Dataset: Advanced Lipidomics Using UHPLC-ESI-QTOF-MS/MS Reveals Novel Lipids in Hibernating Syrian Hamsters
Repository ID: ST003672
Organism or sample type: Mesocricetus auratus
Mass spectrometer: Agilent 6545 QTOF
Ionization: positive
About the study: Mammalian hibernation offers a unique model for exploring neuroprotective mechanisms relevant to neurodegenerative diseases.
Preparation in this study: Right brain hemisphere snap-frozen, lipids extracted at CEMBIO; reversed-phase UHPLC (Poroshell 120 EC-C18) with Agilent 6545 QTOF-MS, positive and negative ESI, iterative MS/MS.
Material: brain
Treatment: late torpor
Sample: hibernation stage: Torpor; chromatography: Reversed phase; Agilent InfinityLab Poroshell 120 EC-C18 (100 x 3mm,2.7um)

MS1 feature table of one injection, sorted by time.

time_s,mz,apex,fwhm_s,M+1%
725,623.573,2.4e3,11,-
725,790.684,2.1e3,5,-
725,298.347,1.7e3,40,-
725,660.611,1.7e3,5,-
725,769.666,1.2e3,15,-
725,563.467,1.2e3,9,-
726,690.604,5.9e3,4,50
726,593.597,5.2e3,6,43
726,827.699,4.8e3,4,-
726,599.460,3.2e3,30,-
726,770.645,1.3e3,11,-
726,867.736,1.2e3,31,-
726,665.620,1.1e3,12,-
727,854.708,4.4e3,6,67
727,937.739,4.2e3,4,66
727,1320.358,3.9e3,4,104
727,884.572,3.9e3,5,-
727,818.664,3.6e3,3,-
727,833.700,3.2e3,6,-
727,653.548,3.0e3,12,-
727,814.634,2.7e3,4,-
727,910.588,2.6e3,4,60
727,534.443,1.7e3,37,-
727,864.688,1.7e3,4,-
727,771.644,1.6e3,14,-
727,539.514,1.4e3,12,-
727,926.739,1.2e3,4,-
727,799.248,1.2e3,12,-
727,841.711,1.1e3,5,-
727,758.221,1.1e3,13,-
728,674.607,4.8e3,5,-
728,648.592,4.0e3,4,-
728,679.562,3.5e3,4,-
728,613.476,3.4e3,43,-
728,388.254,3.4e3,465,-
728,872.640,2.0e3,31,65
728,667.509,1.9e3,8,-
728,763.553,1.6e3,7,-
729,627.532,3.9e3,6,-
729,832.615,3.3e3,6,53
729,579.535,2.9e3,3,-
729,849.686,1.6e3,6,-
729,858.698,1.6e3,5,-
729,888.717,1.5e3,4,-
729,553.370,1.2e3,12,-
729,724.677,9.0e2,7,-
730,826.674,3.3e3,6,-
730,537.533,2.4e3,30,44
730,750.406,1.7e3,4,-
730,980.848,1.5e3,11,-
730,681.615,1.4e3,6,69
731,666.605,3.8e3,4,48
731,794.687,3.6e3,4,80
731,671.558,3.6e3,5,-
731,553.529,3.0e3,45,-
731,163.968,2.6e3,126,-
731,599.575,2.1e3,4,-
731,631.566,2.1e3,11,56
731,868.603,1.5e3,24,-
731,202.217,9.9e2,111,-
732,603.532,5.5e3,4,46
732,551.542,2.6e3,12,43
732,165.965,1.5e3,68,-
732,688.520,1.3e3,427,-
732,873.640,1.1e3,31,-
733,629.548,3.7e3,5,43
733,625.600,2.4e3,6,-
733,853.715,1.9e3,9,-
733,360.362,1.8e3,418,-
733,776.652,1.8e3,7,67
733,607.571,1.5e3,17,-
734,821.646,5.9e3,4,60
734,697.611,3.3e3,10,51
734,790.676,3.0e3,4,-
734,656.583,2.5e3,8,-
734,857.716,2.4e3,4,-
734,824.651,1.8e3,5,-
734,653.637,1.2e3,15,-
734,781.700,8.4e2,10,-
734,419.352,8.0e2,12,-
735,795.632,4.9e3,4,55
735,798.639,4.2e3,5,57
735,772.622,4.1e3,6,49
735,864.690,1.8e3,4,-
735,841.719,1.8e3,11,82
735,878.704,1.8e3,4,-
735,847.625,1.5e3,30,-
735,856.721,1.1e3,4,-
735,628.550,9.5e2,14,-
736,823.713,2.5e3,31,-
736,568.560,1.8e3,15,-
736,760.582,1.1e3,46,-
736,403.234,8.4e2,202,-
736,569.433,7.0e2,9,-
737,814.710,5.3e3,4,-
737,589.531,2.9e3,19,47
737,872.765,2.2e3,4,-
737,128.126,1.4e3,44,-
737,991.936,1.2e3,28,68
737,840.720,1.2e3,30,-
738,902.732,3.3e3,7,65
738,928.747,2.5e3,7,59
738,892.676,2.0e3,5,-
738,818.662,1.7e3,6,-
738,724.657,1.5e3,8,-
738,541.451,1.3e3,352,-
738,729.615,1.2e3,4,-
738,119.089,1.1e3,87,-
738,700.621,1.0e3,4,-
738,166.159,9.7e2,144,-
738,226.989,9.4e2,19,-
738,679.635,9.2e2,25,-
738,1497.975,7.4e2,6,-
738,629.502,7.0e2,9,-
738,583.571,6.8e2,8,-
739,1572.460,4.4e3,4,131
739,650.643,4.3e3,4,-
739,624.616,4.3e3,30,32
739,674.609,3.3e3,6,63
739,866.661,2.4e3,6,58
739,682.681,2.4e3,4,-
739,679.563,2.3e3,5,-
739,695.537,2.0e3,5,-
739,809.698,1.9e3,26,-
739,657.586,1.5e3,7,-
740,752.720,1.5e3,4,-
740,684.627,1.2e3,6,-
741,694.682,4.9e3,5,-
741,726.707,2.2e3,4,-
741,1473.973,1.3e3,5,-
741,285.335,1.2e3,355,-
741,636.637,1.2e3,20,-
741,892.830,1.0e3,4,67
741,690.635,1.0e3,4,-
741,826.704,1.0e3,6,-
741,389.259,9.5e2,345,-
741,798.685,8.7e2,12,-
741,698.663,8.5e2,12,-
741,749.640,8.0e2,5,-
742,597.488,9.6e2,4,-
742,682.601,8.4e2,7,-
742,458.325,8.1e2,30,-
742,950.906,7.8e2,6,-
743,619.527,5.6e3,6,46
743,614.572,5.2e3,5,47
743,808.618,3.7e3,5,46
743,481.461,2.9e3,4,-
743,635.501,2.2e3,5,-
743,834.632,2.0e3,5,62
743,824.720,1.8e3,31,-
743,830.600,1.8e3,6,-
743,597.549,1.5e3,5,-
743,817.710,1.5e3,6,-
743,1499.990,1.2e3,8,-
743,625.518,1.2e3,7,-
743,811.702,1.0e3,6,-
743,783.683,9.8e2,17,-
743,444.308,9.8e2,47,-
743,430.293,9.2e2,24,-
743,795.716,9.1e2,16,-
743,185.168,9.1e2,13,-
743,396.308,8.2e2,23,-
743,895.768,7.0e2,12,-
743,858.621,6.2e2,8,-
743,493.420,6.2e2,7,-
744,838.734,1.9e3,43,-
744,994.329,1.8e3,5,-
744,1036.356,1.5e3,4,-
744,1449.975,1.3e3,4,-
744,621.627,9.6e2,29,-
744,389.397,9.5e2,140,-
744,681.579,8.9e2,9,-
744,769.664,8.4e2,9,-
744,750.406,7.5e2,15,-
744,683.598,7.0e2,9,-
745,671.537,3.1e3,5,-
745,655.564,3.1e3,4,-
745,650.609,1.5e3,4,48
745,672.529,1.4e3,23,-
745,841.690,1.4e3,11,68
745,623.504,1.1e3,14,-
746,633.582,1.7e3,4,-
746,825.724,1.5e3,27,-
746,884.706,1.3e3,4,-
746,1497.973,1.3e3,6,79
746,230.248,1.2e3,351,-
746,709.646,1.0e3,15,-
746,711.628,9.7e2,21,-
746,865.795,8.2e2,18,-
746,737.640,6.6e2,10,-
747,673.573,5.4e3,4,43
747,689.547,3.1e3,5,44
747,647.557,2.3e3,7,-
747,852.748,2.3e3,31,-
747,957.735,1.5e3,14,59
747,663.533,1.4e3,4,-
747,110.084,9.9e2,72,-
747,716.551,8.0e2,47,-
747,695.634,7.8e2,6,-
747,763.652,7.3e2,9,-
